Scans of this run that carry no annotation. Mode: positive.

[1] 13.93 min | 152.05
mz,intensity
152.048,100
59.074,48
58.066,45
88.070,5

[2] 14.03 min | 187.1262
mz,intensity
88.022,100
187.127,25
83.086,16

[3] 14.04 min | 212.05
mz,intensity
90.092,100
212.053,92
88.077,25
143.054,22

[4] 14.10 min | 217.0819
mz,intensity
102.056,100
189.087,53
143.082,25
58.066,18
56.051,8
173.082,6
155.071,5
217.084,5
103.060,4
183.210,4

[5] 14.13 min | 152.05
mz,intensity
152.048,100
59.074,49
58.066,47
53.527,4
66.535,4

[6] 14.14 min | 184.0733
mz,intensity
184.074,100
86.097,94
125.000,29
60.082,24

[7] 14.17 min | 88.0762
mz,intensity
88.076,100
70.066,41
72.082,24
72.045,5

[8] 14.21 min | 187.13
mz,intensity
88.022,100
187.127,28
83.087,13
104.993,4

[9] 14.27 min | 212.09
mz,intensity
90.092,100
88.077,86
131.851,24
117.076,22

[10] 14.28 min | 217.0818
mz,intensity
102.056,100
189.088,57
143.082,25
58.066,14
217.083,10
56.051,9
70.066,8
171.077,4

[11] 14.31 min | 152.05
mz,intensity
152.048,100
59.074,48
58.066,44
99.011,6
70.066,5

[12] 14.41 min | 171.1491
mz,intensity
89.072,100
171.150,61
72.045,57
83.086,12

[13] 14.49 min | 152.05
mz,intensity
152.048,100
59.074,46
58.066,37
72.928,4
70.061,4
65.055,3

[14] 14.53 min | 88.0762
mz,intensity
88.077,100
70.066,34
72.082,15
72.045,6

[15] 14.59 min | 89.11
mz,intensity
72.082,100
70.066,31
72.045,21

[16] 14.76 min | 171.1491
mz,intensity
89.072,100
171.150,68
72.045,61
83.086,12

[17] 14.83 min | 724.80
mz,intensity
136.941,100
234.918,33
332.895,13

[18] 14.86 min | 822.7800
mz,intensity
136.941,100
234.918,56
332.895,18

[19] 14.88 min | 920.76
mz,intensity
136.941,100
234.918,78
332.894,25

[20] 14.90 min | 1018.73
mz,intensity
234.918,100
136.941,81
332.895,41
528.845,5

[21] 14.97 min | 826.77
mz,intensity
136.941,100
234.917,44
236.916,40
138.939,40
332.896,10
177.189,8
379.305,7
334.893,7
145.822,7
118.018,6

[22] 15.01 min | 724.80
mz,intensity
136.941,100
234.918,51
332.894,10

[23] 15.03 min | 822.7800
mz,intensity
136.941,100
234.918,55
332.894,15

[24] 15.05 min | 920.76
mz,intensity
136.941,100
234.918,75
332.896,23

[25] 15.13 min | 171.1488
mz,intensity
89.072,100
171.150,66
72.045,53
83.087,8

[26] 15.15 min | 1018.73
mz,intensity
234.918,100
136.941,82
332.896,41
430.871,5

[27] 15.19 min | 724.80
mz,intensity
136.941,100
234.918,39
332.895,11

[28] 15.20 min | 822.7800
mz,intensity
136.941,100
234.918,58
332.894,20

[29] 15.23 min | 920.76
mz,intensity
136.941,100
234.918,97
332.893,36
528.845,5
777.282,5
512.173,4

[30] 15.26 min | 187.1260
mz,intensity
88.022,100
187.127,28
83.087,14
75.875,6
98.854,6

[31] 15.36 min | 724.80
mz,intensity
136.941,100
234.918,47
332.895,14

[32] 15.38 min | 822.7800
mz,intensity
136.941,100
234.918,56
332.895,20
498.723,4

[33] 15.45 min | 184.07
mz,intensity
86.097,100
125.000,41
60.082,30

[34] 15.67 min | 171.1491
mz,intensity
89.072,100
171.150,58
72.045,51
83.087,5

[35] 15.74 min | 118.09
mz,intensity
118.087,100
59.074,12
58.066,11
69.013,2

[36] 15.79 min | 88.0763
mz,intensity
88.077,100
70.066,34
72.082,25
72.045,7

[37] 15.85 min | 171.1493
mz,intensity
89.072,100
72.045,65
171.150,60
83.086,14

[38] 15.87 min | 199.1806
mz,intensity
74.097,100
100.076,25
69.071,21
199.181,11
111.118,7

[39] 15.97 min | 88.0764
mz,intensity
88.077,100
70.066,31
72.082,21
72.045,5

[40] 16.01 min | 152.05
mz,intensity
152.048,100
59.074,59
58.066,43
79.819,6
76.506,5

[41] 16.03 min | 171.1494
mz,intensity
89.072,100
171.150,59
72.045,55

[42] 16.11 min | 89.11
mz,intensity
72.082,100
70.066,27
72.045,17

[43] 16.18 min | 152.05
mz,intensity
152.048,100
59.074,44
58.066,32
57.597,4
127.178,4
51.588,4

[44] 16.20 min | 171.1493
mz,intensity
89.072,100
171.150,53
72.045,53
83.086,5

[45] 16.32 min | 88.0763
mz,intensity
88.077,100
70.066,34
72.082,29
72.045,6

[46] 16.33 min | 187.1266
mz,intensity
88.022,100
83.086,15
187.127,13

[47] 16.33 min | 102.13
mz,intensity
102.129,100
59.061,47
74.097,17
74.061,10
58.066,3

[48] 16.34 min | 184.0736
mz,intensity
184.074,100
86.097,93
125.000,32
60.082,23

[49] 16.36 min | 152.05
mz,intensity
152.048,100
58.066,53
59.074,39
81.031,5
136.975,5
60.965,4
51.982,4

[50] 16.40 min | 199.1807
mz,intensity
74.097,100
100.077,26
69.071,22
199.181,16
111.118,13
72.045,6
175.985,4

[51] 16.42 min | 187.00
mz,intensity
88.023,100
104.993,83
83.086,17

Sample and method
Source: Nocardioides_sp
Mass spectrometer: Q Exactive
Preparation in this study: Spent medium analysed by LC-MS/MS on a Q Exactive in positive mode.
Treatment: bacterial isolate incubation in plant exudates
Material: spent medium
Strain: URHA0020
Method: Q Exactive, positive mode, LC-MS/MS
Dataset: Avena isolates exudates uptake
